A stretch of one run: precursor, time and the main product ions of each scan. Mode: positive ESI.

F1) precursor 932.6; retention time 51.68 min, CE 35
{"peaks": [[591.5,1.00],[592.4,0.55],[590.5,0.42],[574.4,0.32],[870.1,0.23],[869.5,0.19],[573.6,0.17],[573.0,0.16],[744.9,0.14],[639.7,0.13],[339.3,0.13],[565.2,0.12],[399.8,0.11],[914.3,0.11],[760.0,0.11],[884.2,0.10],[613.8,0.09],[680.7,0.09],[716.0,0.09],[288.3,0.09],[889.6,0.09],[663.0,0.09]]}

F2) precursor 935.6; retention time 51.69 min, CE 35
{"peaks": [[655.4,1.00],[683.3,0.53],[656.4,0.49],[684.6,0.22],[593.5,0.17],[591.6,0.10],[592.6,0.09],[594.5,0.08],[575.4,0.08],[773.5,0.05],[574.2,0.05],[493.4,0.05],[573.1,0.04],[521.4,0.04]]}

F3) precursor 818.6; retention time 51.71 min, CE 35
{"peaks": [[639.4,1.00],[335.3,0.35],[621.4,0.16],[361.3,0.11],[783.3,0.11],[355.1,0.08],[357.2,0.07],[337.4,0.05],[356.1,0.05],[547.5,0.05]]}

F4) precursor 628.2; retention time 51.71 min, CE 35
{"peaks": [[371.0,1.00],[355.1,0.42],[445.0,0.33],[592.8,0.33],[609.6,0.28],[223.0,0.27],[207.1,0.17],[267.1,0.10],[610.5,0.10],[415.1,0.09],[429.0,0.06],[444.3,0.06],[281.2,0.06],[611.2,0.05],[375.4,0.05],[591.7,0.05],[392.7,0.05]]}

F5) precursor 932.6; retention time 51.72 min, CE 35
{"peaks": [[655.3,1.00],[683.4,0.49],[592.5,0.26],[591.6,0.26],[593.5,0.21],[573.9,0.13],[574.6,0.11],[575.6,0.09],[588.2,0.07],[773.4,0.06],[572.9,0.05],[885.4,0.05],[312.3,0.04],[870.5,0.04],[736.4,0.04]]}

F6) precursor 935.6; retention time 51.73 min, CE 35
{"peaks": [[655.3,1.00],[656.5,0.51],[683.3,0.44],[684.5,0.25],[592.6,0.18],[593.5,0.14],[773.6,0.11],[594.5,0.08],[591.6,0.07],[405.2,0.06],[493.5,0.06],[774.6,0.05],[337.5,0.04]]}

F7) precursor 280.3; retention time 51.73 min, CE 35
{"peaks": [[263.2,1.00],[245.2,0.55],[265.1,0.08],[165.1,0.05]]}

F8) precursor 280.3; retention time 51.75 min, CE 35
{"peaks": [[263.2,1.00],[245.2,0.54],[264.2,0.17],[246.3,0.10],[265.1,0.05],[165.1,0.05],[149.2,0.05],[179.1,0.04]]}

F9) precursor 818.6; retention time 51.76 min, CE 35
{"peaks": [[639.5,1.00],[335.4,0.33],[621.5,0.23],[547.6,0.12],[361.3,0.10],[800.9,0.09],[801.5,0.08],[783.3,0.08],[337.3,0.07],[799.6,0.06],[782.7,0.05],[365.5,0.05],[529.6,0.04]]}

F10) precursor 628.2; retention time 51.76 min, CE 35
{"peaks": [[371.0,1.00],[355.1,0.51],[444.8,0.45],[592.8,0.37],[609.5,0.35],[223.0,0.35],[610.4,0.20],[207.2,0.18],[267.1,0.12],[591.8,0.09],[375.4,0.08],[415.4,0.08],[297.2,0.06],[374.3,0.06],[388.6,0.05],[281.1,0.05],[429.2,0.04],[191.2,0.04]]}

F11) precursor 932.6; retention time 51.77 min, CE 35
{"peaks": [[655.4,1.00],[683.5,0.32],[592.6,0.29],[590.8,0.18],[591.5,0.16],[593.5,0.14],[573.5,0.12],[574.6,0.09],[773.6,0.07],[493.5,0.06],[915.6,0.05],[575.7,0.04],[737.4,0.04],[875.5,0.04],[751.6,0.04]]}

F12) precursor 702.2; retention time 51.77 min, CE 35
{"peaks": [[503.3,1.00],[429.0,0.59],[445.0,0.49],[370.9,0.34],[666.4,0.31],[685.3,0.29],[355.2,0.20],[297.0,0.11],[281.2,0.10],[341.1,0.09],[684.5,0.09],[683.6,0.08],[267.1,0.07],[265.1,0.07],[223.1,0.06],[518.7,0.05],[459.2,0.05]]}

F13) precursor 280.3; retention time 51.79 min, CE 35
{"peaks": [[263.2,1.00],[245.3,0.53],[264.3,0.15],[246.3,0.09],[165.2,0.05],[265.1,0.04]]}

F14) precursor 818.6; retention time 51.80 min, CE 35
{"peaks": [[639.5,1.00],[335.4,0.24],[621.6,0.19],[801.0,0.15],[783.3,0.14],[361.4,0.07],[547.5,0.07],[799.6,0.06],[782.5,0.05],[771.5,0.04],[565.7,0.04]]}

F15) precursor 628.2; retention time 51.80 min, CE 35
{"peaks": [[370.9,1.00],[355.1,0.50],[592.6,0.41],[444.9,0.39],[223.1,0.30],[610.4,0.22],[609.3,0.21],[207.0,0.17],[415.2,0.11],[591.7,0.08],[375.3,0.07],[429.1,0.06],[297.0,0.06],[582.3,0.06],[266.9,0.05],[191.0,0.04]]}

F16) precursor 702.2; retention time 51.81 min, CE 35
{"peaks": [[503.2,1.00],[429.1,0.40],[445.0,0.37],[685.1,0.32],[666.7,0.27],[371.1,0.18],[355.2,0.14],[341.0,0.10],[281.1,0.09],[267.1,0.07],[297.0,0.06],[666.0,0.06],[223.1,0.06],[684.0,0.06],[265.1,0.05],[665.4,0.05],[459.3,0.05],[683.3,0.04]]}

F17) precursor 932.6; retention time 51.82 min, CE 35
{"peaks": [[655.4,1.00],[683.5,0.40],[592.6,0.28],[591.6,0.26],[593.5,0.19],[590.6,0.11],[493.4,0.09],[573.6,0.09],[574.6,0.07],[773.8,0.06],[688.0,0.05],[855.5,0.05]]}

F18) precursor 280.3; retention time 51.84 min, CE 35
{"peaks": [[263.2,1.00],[245.2,0.54],[264.3,0.20],[246.4,0.09],[170.2,0.04],[149.2,0.04]]}

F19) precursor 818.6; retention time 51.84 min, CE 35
{"peaks": [[639.5,1.00],[335.4,0.36],[783.2,0.23],[621.5,0.22],[638.8,0.18],[801.1,0.13],[527.6,0.10],[361.3,0.09],[800.4,0.09],[547.3,0.06],[337.4,0.06],[609.4,0.05],[287.3,0.05],[285.3,0.05],[457.3,0.05],[423.6,0.05],[555.8,0.04],[755.6,0.04],[243.3,0.04]]}

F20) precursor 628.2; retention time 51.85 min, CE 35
{"peaks": [[370.9,1.00],[445.0,0.39],[355.1,0.38],[592.7,0.36],[223.2,0.31],[609.3,0.22],[610.2,0.15],[207.1,0.15],[267.1,0.09],[415.3,0.08],[375.2,0.05],[592.0,0.05],[191.1,0.05],[296.9,0.05],[535.3,0.04]]}

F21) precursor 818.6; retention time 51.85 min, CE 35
{"peaks": [[640.5,1.00],[639.5,0.44],[801.5,0.37],[336.2,0.30],[622.5,0.26],[678.3,0.19],[802.4,0.17],[677.4,0.16],[447.1,0.15],[471.3,0.14],[800.4,0.14],[756.2,0.13],[783.7,0.12],[656.8,0.12],[301.1,0.11],[335.2,0.10],[528.3,0.10],[601.7,0.10],[784.4,0.09],[361.3,0.09],[609.4,0.09],[313.6,0.08]]}

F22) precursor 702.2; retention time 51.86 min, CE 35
{"peaks": [[503.2,1.00],[429.0,0.58],[445.0,0.51],[371.1,0.32],[666.6,0.31],[685.3,0.25],[355.1,0.18],[341.1,0.14],[684.5,0.12],[281.1,0.11],[665.8,0.10],[223.0,0.10],[297.0,0.10],[267.2,0.09],[683.5,0.06],[265.1,0.05],[207.2,0.05],[518.9,0.05],[444.4,0.04]]}

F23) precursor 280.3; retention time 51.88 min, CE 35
{"peaks": [[263.3,1.00],[245.3,0.49],[264.4,0.16],[246.3,0.07],[265.1,0.06],[165.2,0.04]]}

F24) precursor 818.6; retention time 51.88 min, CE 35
{"peaks": [[639.4,1.00],[335.3,0.38],[783.3,0.19],[621.5,0.15],[361.2,0.15],[547.5,0.14],[800.3,0.09],[801.4,0.08],[337.4,0.04],[782.3,0.04],[381.3,0.04],[529.5,0.04]]}

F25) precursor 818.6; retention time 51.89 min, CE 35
{"peaks": [[640.5,1.00],[622.5,0.51],[336.3,0.48],[337.6,0.38],[362.5,0.35],[802.6,0.29],[775.3,0.29],[639.8,0.25],[784.4,0.23],[335.4,0.19],[477.4,0.19],[423.4,0.15],[800.4,0.15],[510.8,0.15],[621.3,0.15],[801.1,0.15],[498.4,0.13],[392.7,0.13],[678.5,0.12],[556.4,0.11],[690.6,0.11],[379.6,0.11]]}

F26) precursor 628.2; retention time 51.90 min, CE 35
{"peaks": [[371.1,1.00],[355.2,0.46],[592.6,0.37],[445.1,0.29],[223.1,0.28],[207.1,0.24],[609.6,0.19],[610.3,0.16],[266.9,0.10],[370.5,0.10],[591.6,0.09],[374.6,0.08],[608.8,0.08],[428.9,0.07],[191.1,0.07],[444.5,0.06],[281.1,0.06],[297.0,0.04]]}

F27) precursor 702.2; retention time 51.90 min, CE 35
{"peaks": [[429.0,1.00],[503.2,0.83],[444.9,0.80],[666.5,0.63],[370.9,0.60],[355.0,0.38],[341.0,0.22],[281.1,0.20],[685.2,0.18],[683.6,0.16],[297.0,0.15],[223.2,0.14],[267.1,0.13],[665.7,0.10],[684.5,0.09],[207.0,0.08],[444.3,0.07],[314.6,0.06],[265.1,0.05]]}

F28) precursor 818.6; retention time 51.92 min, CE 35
{"peaks": [[639.4,1.00],[335.3,0.36],[621.6,0.14],[361.3,0.11],[783.3,0.11],[547.5,0.06],[337.4,0.04]]}

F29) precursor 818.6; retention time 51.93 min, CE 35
{"peaks": [[640.4,1.00],[801.5,0.70],[336.2,0.42],[783.9,0.27],[335.3,0.23],[784.6,0.23],[622.4,0.22],[361.8,0.20],[316.4,0.19],[547.3,0.18],[287.4,0.17],[359.7,0.17],[802.4,0.14],[773.4,0.12],[464.0,0.11],[638.5,0.10],[548.6,0.10],[616.6,0.09],[731.6,0.09],[546.3,0.08],[432.4,0.08],[577.9,0.08]]}

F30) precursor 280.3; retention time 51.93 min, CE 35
{"peaks": [[263.2,1.00],[245.2,0.52],[265.2,0.17],[165.2,0.04]]}

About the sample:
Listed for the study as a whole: Physcomitrium patens, blank sample
Instrument: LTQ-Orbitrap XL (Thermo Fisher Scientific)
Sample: strain: Gransden; organism: Physcomitrium patens; treatment: 15N treatment; tissue: gametophore
Data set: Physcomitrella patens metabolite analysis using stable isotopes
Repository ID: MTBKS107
